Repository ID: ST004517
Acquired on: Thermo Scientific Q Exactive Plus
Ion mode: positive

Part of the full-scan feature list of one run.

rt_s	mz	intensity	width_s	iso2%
703	412.306	9.2e5	3	-
703	304.191	2.4e6	3	-
703	728.312	2.0e6	3	-
705	772.338	1.2e6	3	-
707	816.364	9.8e5	4	-
707	298.274	1.2e6	3	-
707	860.390	1.1e6	3	-
708	904.417	8.8e5	3	-
708	417.200	5.7e5	2	-
709	542.289	1.7e6	3	-
709	948.443	6.7e5	3	-
710	439.213	8.2e5	3	-
710	992.469	6.0e5	3	-
710	1036.495	6.0e5	3	-
710	510.238	5.1e5	6	-
710	549.277	2.6e6	5	-
710	483.238	1.2e6	3	-
710	461.226	1.0e6	3	-
710	532.251	7.7e5	5	-
710	540.764	7.6e5	5	-
710	554.264	7.3e5	4	-
711	571.291	3.2e6	5	-
711	593.304	2.9e6	4	-
711	412.290	2.8e6	6	-
711	505.251	1.4e6	3	-
711	584.790	9.7e5	4	-
711	381.311	9.2e5	4	-
711	562.778	8.4e5	4	-
711	395.264	7.8e5	8	21
711	576.277	5.2e5	4	-
712	615.317	2.5e6	5	-
712	637.330	2.4e6	4	-
712	659.343	2.2e6	4	-
712	681.356	1.8e6	4	-
712	527.264	1.6e6	4	-
712	606.804	7.3e5	4	-
712	650.830	6.3e5	3	-
712	628.817	6.1e5	4	-
712	642.316	5.2e5	4	-
712	620.304	5.0e5	3	-
712	598.290	4.9e5	3	-
713	303.170	1.4e6	5	-
713	725.382	1.2e6	4	-
713	703.369	1.2e6	4	-
713	747.395	9.7e5	4	-
713	769.407	9.3e5	3	-
713	98.512	3.6e6	14	-
713	295.144	1.2e6	4	-
713	406.353	9.2e5	4	-
713	791.421	7.7e5	3	-
713	813.433	7.5e5	3	-
713	578.281	7.1e5	5	-
713	600.293	6.3e5	6	-
713	835.448	5.9e5	2	-
713	556.267	5.6e5	5	-
713	534.254	4.7e5	4	-
714	362.326	3.9e6	3	-
714	500.379	3.0e6	9	-
714	298.274	1.6e6	3	-
714	483.352	1.2e6	9	-
714	651.029	7.0e5	5	-
714	622.307	6.0e5	6	-
714	680.379	5.4e5	5	-
714	669.135	5.0e5	3	-
714	783.441	4.8e5	3	-
715	577.651	9.2e5	3	-
715	621.678	8.5e5	5	-
715	636.352	7.7e5	5	-
715	592.325	7.5e5	4	-
715	607.002	7.0e5	5	-
715	562.977	6.7e5	4	-
715	613.851	6.4e5	3	-
715	665.704	6.3e5	5	-
715	695.054	5.6e5	6	-
715	691.399	5.6e5	3	-
715	614.103	5.3e5	4	-
715	644.319	5.3e5	5	-
715	647.123	5.1e5	5	-
715	624.858	5.1e5	3	-
715	709.730	4.8e5	4	-
715	601.330	4.8e5	4	-
715	625.110	4.7e5	6	-
716	666.333	6.5e5	5	-
716	602.846	5.7e5	2	-
717	305.186	1.6e6	4	-
717	293.186	1.1e6	4	-
717	655.688	1.0e6	3	-
718	343.295	2.4e6	3	-
718	538.285	1.3e6	2	-
718	650.371	9.5e5	4	-
718	97.424	9.4e5	4	-
718	514.358	8.5e5	7	-
718	641.348	8.3e5	7	-
718	632.457	8.1e5	4	-
718	651.697	7.9e5	7	-
718	600.347	6.2e5	6	-
718	658.380	5.4e5	8	-
719	97.425	4.2e6	4	-
719	198.221	8.1e5	5	-
719	603.349	7.4e5	7	-
